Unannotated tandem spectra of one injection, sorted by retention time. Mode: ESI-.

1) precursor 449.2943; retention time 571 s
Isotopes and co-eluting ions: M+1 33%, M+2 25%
<mz>433.264 363.187 434.267</mz>
<i>100 93 29</i>

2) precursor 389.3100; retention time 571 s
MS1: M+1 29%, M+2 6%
<mz>329.286</mz>
<i>100</i>

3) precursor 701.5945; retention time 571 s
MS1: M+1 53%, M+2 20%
<mz>641.572 642.576 643.577 312.289 642.522 313.294</mz>
<i>100 53 12 9 2 2</i>

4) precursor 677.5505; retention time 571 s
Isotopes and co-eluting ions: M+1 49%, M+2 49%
<mz>126.906</mz>
<i>100</i>

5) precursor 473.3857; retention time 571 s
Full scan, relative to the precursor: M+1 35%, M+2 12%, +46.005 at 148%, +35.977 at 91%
<mz>473.385 161.101</mz>
<i>100 8</i>

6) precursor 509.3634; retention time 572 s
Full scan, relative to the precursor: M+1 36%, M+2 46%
<mz>126.905 363.188</mz>
<i>100 59</i>

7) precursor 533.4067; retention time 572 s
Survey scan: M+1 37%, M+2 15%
<mz>473.385 474.387 126.904 475.385 457.354</mz>
<i>100 35 10 8 4</i>

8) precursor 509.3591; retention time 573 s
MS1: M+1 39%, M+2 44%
<mz>255.231 470.861</mz>
<i>100 77</i>

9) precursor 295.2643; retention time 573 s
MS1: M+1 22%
<mz>295.264 238.909</mz>
<i>100 11</i>

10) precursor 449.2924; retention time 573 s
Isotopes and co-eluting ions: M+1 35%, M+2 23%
<mz>363.185 433.264 434.262 363.167 364.176 365.187 405.281</mz>
<i>100 51 23 16 14 11 11</i>

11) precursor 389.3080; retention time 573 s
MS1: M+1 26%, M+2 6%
<mz>329.287</mz>
<i>100</i>

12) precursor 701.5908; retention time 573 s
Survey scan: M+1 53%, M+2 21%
<mz>641.572 642.573 643.571 312.291 476.276 642.026 304.997 679.430</mz>
<i>100 48 14 13 3 2 2 2</i>

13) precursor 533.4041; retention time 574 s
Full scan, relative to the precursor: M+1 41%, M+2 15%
<mz>473.385 474.389 126.906 475.381 475.390 457.358 472.116 112.986</mz>
<i>100 30 19 6 6 3 3 3</i>

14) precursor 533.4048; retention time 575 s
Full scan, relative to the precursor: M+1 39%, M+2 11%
<mz>473.384 474.386 126.906 475.388 219.089</mz>
<i>100 65 20 8 5</i>

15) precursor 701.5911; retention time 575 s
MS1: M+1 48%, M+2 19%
<mz>641.574 642.573 643.572 312.289 313.294 456.269 476.277 305.000 496.278</mz>
<i>100 42 14 13 7 2 2 2 2</i>

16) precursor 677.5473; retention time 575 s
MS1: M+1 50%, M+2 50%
<mz>126.905</mz>
<i>100</i>

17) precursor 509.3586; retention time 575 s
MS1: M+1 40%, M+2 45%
<mz>126.906 255.231</mz>
<i>100 76</i>

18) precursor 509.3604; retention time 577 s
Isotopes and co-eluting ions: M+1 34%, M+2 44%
<mz>255.234 126.906 363.184</mz>
<i>100 99 61</i>

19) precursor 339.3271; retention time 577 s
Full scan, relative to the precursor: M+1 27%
<mz>339.329</mz>
<i>100</i>

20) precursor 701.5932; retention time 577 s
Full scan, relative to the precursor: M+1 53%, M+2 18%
<mz>641.572 642.575 312.291 643.572 313.295 496.282 264.991 476.275 456.270 516.283 641.526</mz>
<i>100 47 21 8 5 5 4 4 4 2 2</i>

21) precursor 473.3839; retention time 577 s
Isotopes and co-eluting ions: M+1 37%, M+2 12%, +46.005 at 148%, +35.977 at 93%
<mz>473.385 465.332 219.087</mz>
<i>100 12 10</i>

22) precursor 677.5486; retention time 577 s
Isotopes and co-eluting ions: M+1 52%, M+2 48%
<mz>126.906</mz>
<i>100</i>

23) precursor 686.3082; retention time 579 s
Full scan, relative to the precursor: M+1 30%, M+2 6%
<mz>641.574 642.576 312.287 478.284 516.284 643.571 313.298</mz>
<i>100 26 20 7 7 7 6</i>

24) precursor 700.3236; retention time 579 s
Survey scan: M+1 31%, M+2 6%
<mz>641.574 312.290 642.574 313.297 476.271 516.287 496.280 305.001 540.274 549.634 642.622</mz>
<i>100 38 31 7 6 5 4 3 3 2 2</i>

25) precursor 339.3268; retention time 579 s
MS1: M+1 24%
<mz>339.328 295.265</mz>
<i>100 13</i>

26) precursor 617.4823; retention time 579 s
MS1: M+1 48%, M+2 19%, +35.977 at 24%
<mz>601.451 531.374 363.185 126.906 602.453 617.489 364.186</mz>
<i>100 75 54 41 40 22 19</i>

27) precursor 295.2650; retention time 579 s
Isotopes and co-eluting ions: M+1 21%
<mz>295.265 295.168</mz>
<i>100 5</i>

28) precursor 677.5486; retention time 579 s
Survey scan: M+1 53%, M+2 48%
<mz>126.902</mz>
<i>100</i>

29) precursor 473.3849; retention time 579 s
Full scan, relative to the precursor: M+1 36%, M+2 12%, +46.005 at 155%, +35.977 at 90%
<mz>473.381 457.354 387.275</mz>
<i>100 65 53</i>

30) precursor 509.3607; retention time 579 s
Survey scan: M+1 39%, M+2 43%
<mz>126.907</mz>
<i>100</i>

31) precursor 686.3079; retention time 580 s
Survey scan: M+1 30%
<mz>641.575 642.581 312.290 496.282 594.311 609.156</mz>
<i>100 19 16 7 6 6</i>

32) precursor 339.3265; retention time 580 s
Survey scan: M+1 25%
<mz>339.327 295.263</mz>
<i>100 28</i>

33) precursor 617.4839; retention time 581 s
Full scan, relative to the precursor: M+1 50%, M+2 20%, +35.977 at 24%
<mz>601.450 363.181 531.369 364.186 617.481 532.373 602.455 365.178 533.362 364.167</mz>
<i>100 91 67 61 52 47 46 28 28 27</i>

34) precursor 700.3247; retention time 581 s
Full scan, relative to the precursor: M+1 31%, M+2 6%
<mz>641.572 312.292 642.575 313.293 496.272 516.289 476.276 496.286 405.041 517.292 305.003 477.283 456.275 540.273</mz>
<i>100 45 25 13 8 8 8 5 3 3 3 2 2 2</i>

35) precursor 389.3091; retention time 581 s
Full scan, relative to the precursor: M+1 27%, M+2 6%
<mz>329.291 330.286</mz>
<i>100 31</i>

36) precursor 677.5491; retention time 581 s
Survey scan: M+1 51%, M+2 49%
<mz>126.905</mz>
<i>100</i>

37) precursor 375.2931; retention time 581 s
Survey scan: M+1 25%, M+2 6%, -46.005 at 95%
<mz>329.290</mz>
<i>100</i>

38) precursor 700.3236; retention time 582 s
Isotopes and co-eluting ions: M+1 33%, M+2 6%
<mz>641.572 312.291 642.577 516.289 476.276 313.297 496.278 456.273 264.993 305.002 227.195 642.217 540.267 314.295</mz>
<i>100 50 29 12 11 7 5 5 4 3 3 2 2 2</i>

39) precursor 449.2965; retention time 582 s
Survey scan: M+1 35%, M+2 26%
<mz>363.183 433.261 364.180 434.266 405.284</mz>
<i>100 88 58 34 21</i>

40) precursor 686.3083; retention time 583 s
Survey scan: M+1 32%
<mz>641.573 312.292 642.576 540.264 320.225</mz>
<i>100 50 35 11 7</i>

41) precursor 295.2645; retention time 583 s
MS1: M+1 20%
<mz>295.265 238.914</mz>
<i>100 5</i>

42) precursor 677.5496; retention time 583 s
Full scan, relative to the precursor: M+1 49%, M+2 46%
<mz>126.905</mz>
<i>100</i>

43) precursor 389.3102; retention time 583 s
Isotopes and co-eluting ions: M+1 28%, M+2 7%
<mz>329.287 330.292</mz>
<i>100 52</i>

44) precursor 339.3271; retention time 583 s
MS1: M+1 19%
<mz>339.330 281.247</mz>
<i>100 12</i>

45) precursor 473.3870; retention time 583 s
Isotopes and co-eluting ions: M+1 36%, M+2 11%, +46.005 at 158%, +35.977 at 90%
<mz>473.385 457.354 219.088</mz>
<i>100 31 16</i>

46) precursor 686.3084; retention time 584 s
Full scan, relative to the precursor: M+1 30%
<mz>641.571 312.292 642.581 496.275 642.521 476.274 516.283 134.896 496.288</mz>
<i>100 32 26 10 9 8 7 6 6</i>

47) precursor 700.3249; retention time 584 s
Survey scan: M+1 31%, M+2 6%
<mz>641.573 312.292 642.574 313.295 476.276 516.288 496.279 540.264 456.271 643.569 477.280 540.280 560.281 264.992</mz>
<i>100 48 29 8 8 6 5 3 3 2 2 2 2 2</i>

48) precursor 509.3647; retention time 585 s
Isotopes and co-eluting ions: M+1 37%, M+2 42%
<mz>227.200 427.338 424.153 126.906 461.365 255.230</mz>
<i>100 79 78 63 62 59</i>

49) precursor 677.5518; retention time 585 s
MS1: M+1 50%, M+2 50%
<mz>126.906</mz>
<i>100</i>

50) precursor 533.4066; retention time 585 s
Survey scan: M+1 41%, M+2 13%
<mz>473.386 474.387 126.905 475.376 475.387 472.050</mz>
<i>100 34 6 6 5 2</i>

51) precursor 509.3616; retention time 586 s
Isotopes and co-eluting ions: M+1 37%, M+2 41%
<mz>126.906</mz>
<i>100</i>

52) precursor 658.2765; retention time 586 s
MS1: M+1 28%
<mz>252.527 612.328</mz>
<i>100 90</i>

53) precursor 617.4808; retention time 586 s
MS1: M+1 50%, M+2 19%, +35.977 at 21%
<mz>363.184 601.451 531.375 532.373 602.450 126.905 617.480 365.183 364.194 557.708</mz>
<i>100 100 87 41 38 27 23 17 16 14</i>

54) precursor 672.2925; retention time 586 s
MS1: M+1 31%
<mz>284.260 285.264 468.250 310.239</mz>
<i>100 32 22 21</i>

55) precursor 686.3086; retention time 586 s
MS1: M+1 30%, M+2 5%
<mz>641.572 642.576 312.289</mz>
<i>100 28 19</i>

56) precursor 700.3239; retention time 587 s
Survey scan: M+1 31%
<mz>641.574 312.291 642.574 476.275 313.296 496.283 516.288 456.265 457.271 540.277 313.284 643.571 641.525 264.990</mz>
<i>100 48 33 9 8 7 4 3 3 3 3 3 2 2</i>

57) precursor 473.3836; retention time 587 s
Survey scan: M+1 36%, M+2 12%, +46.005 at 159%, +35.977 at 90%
<mz>473.385 387.269 219.087 106.075</mz>
<i>100 13 11 9</i>

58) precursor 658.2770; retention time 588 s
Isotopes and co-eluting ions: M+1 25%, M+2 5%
<mz>313.295 284.261 312.292</mz>
<i>100 68 61</i>

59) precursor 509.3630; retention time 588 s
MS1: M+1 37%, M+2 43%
<mz>363.187</mz>
<i>100</i>

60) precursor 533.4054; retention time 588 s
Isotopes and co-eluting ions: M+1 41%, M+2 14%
<mz>473.385 474.386 475.387 126.904 404.223</mz>
<i>100 34 8 6 2</i>

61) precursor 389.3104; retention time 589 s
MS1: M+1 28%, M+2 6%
<mz>329.288</mz>
<i>100</i>

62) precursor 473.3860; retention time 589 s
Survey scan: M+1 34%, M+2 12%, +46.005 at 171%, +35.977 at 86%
<mz>473.384 387.279</mz>
<i>100 17</i>

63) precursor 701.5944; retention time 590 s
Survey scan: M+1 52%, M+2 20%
<mz>641.573 642.576 312.291 643.573 313.293 497.288 496.278 476.274 517.289 264.989 540.272 456.271 516.285 641.629</mz>
<i>100 69 42 17 9 6 5 5 4 4 4 3 3 3</i>

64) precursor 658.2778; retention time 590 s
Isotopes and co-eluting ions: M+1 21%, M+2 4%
<mz>284.258 255.234 312.284 126.907</mz>
<i>100 62 49 43</i>

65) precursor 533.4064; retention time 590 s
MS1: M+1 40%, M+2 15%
<mz>473.386 474.389 475.381 126.906 219.088 457.355 458.356</mz>
<i>100 40 7 6 4 4 3</i>

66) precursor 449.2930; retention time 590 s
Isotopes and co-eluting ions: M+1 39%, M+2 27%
<mz>363.185 433.262 364.182 363.208 365.181</mz>
<i>100 66 20 13 10</i>

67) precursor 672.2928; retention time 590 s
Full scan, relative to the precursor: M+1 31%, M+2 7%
<mz>284.259 612.339 611.325 472.102</mz>
<i>100 25 24 19</i>

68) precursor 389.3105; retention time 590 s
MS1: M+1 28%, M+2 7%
<mz>329.289 132.497 330.292</mz>
<i>100 53 50</i>

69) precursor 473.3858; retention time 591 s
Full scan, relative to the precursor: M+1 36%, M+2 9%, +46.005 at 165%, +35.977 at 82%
<mz>473.386 219.087</mz>
<i>100 21</i>

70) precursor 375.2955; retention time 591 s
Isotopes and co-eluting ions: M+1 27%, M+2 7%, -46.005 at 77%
<mz>329.285</mz>
<i>100</i>

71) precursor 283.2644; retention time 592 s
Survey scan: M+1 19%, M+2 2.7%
<mz>283.264 283.213</mz>
<i>100 2</i>

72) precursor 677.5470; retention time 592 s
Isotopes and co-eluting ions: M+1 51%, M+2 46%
<mz>126.906</mz>
<i>100</i>

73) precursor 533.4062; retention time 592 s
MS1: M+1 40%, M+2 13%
<mz>473.385 474.389 475.387 126.907 474.359 457.355</mz>
<i>100 34 10 4 3 2</i>

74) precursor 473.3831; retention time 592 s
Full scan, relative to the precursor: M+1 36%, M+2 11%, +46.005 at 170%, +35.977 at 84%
<mz>473.384 219.089</mz>
<i>100 28</i>

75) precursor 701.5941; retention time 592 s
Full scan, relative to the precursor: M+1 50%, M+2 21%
<mz>641.572 642.576 312.292 643.574 313.298 456.266 476.271 264.993 284.995 496.282 557.094 643.193 560.279 516.291</mz>
<i>100 53 20 12 4 4 3 3 2 2 2 2 2 2</i>

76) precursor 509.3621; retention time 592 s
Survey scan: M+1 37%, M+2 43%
<mz>126.905 255.231</mz>
<i>100 80</i>

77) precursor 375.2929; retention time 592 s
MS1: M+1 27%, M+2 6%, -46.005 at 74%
<mz>213.187</mz>
<i>100</i>

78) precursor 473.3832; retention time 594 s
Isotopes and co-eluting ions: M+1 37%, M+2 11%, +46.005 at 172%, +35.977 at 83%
<mz>473.384 388.272</mz>
<i>100 13</i>

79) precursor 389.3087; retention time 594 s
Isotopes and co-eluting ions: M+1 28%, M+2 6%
<mz>329.290</mz>
<i>100</i>

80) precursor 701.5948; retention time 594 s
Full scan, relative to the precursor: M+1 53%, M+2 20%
<mz>641.573 642.577 312.292 643.576 642.614 641.890 313.295 476.270 496.283</mz>
<i>100 65 17 14 2 2 2 2 2</i>

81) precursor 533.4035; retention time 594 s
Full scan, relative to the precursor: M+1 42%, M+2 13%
<mz>473.385 474.387 475.384 126.906 125.025 219.091</mz>
<i>100 40 8 6 2 2</i>

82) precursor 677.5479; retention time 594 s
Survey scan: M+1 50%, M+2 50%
<mz>126.904</mz>
<i>100</i>

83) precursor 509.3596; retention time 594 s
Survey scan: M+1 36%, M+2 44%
<mz>255.234 271.230</mz>
<i>100 61</i>

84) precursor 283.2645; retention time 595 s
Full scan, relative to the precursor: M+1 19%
<mz>283.265 221.067</mz>
<i>100 1</i>

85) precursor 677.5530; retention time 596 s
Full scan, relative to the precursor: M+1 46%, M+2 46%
<mz>126.905 539.076</mz>
<i>100 27</i>

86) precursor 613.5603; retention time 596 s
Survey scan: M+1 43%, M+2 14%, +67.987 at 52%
<mz>283.265 284.268 533.345 534.358 285.273 243.041 281.246 236.031 435.266</mz>
<i>100 18 7 3 2 2 2 2 1</i>

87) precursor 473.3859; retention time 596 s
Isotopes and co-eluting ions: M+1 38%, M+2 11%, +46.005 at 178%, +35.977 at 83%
<mz>473.385 473.281</mz>
<i>100 10</i>

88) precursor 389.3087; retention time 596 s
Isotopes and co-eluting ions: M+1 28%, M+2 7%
<mz>329.286</mz>
<i>100</i>

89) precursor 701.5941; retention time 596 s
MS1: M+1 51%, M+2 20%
<mz>641.574 642.576 643.572 312.291 312.280 313.292 541.273 642.536 305.000 477.280 561.273 496.276</mz>
<i>100 55 12 9 3 2 2 2 2 2 2 2</i>

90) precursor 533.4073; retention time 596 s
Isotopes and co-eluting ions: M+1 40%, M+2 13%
<mz>473.386 474.387 475.392 126.904 219.088 387.278 457.353</mz>
<i>100 36 7 5 3 2 2</i>

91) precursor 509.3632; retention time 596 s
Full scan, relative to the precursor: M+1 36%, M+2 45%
<mz>433.260 126.904 256.239</mz>
<i>100 91 72</i>

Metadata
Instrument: Bruker timsTOF
Run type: blank
Title: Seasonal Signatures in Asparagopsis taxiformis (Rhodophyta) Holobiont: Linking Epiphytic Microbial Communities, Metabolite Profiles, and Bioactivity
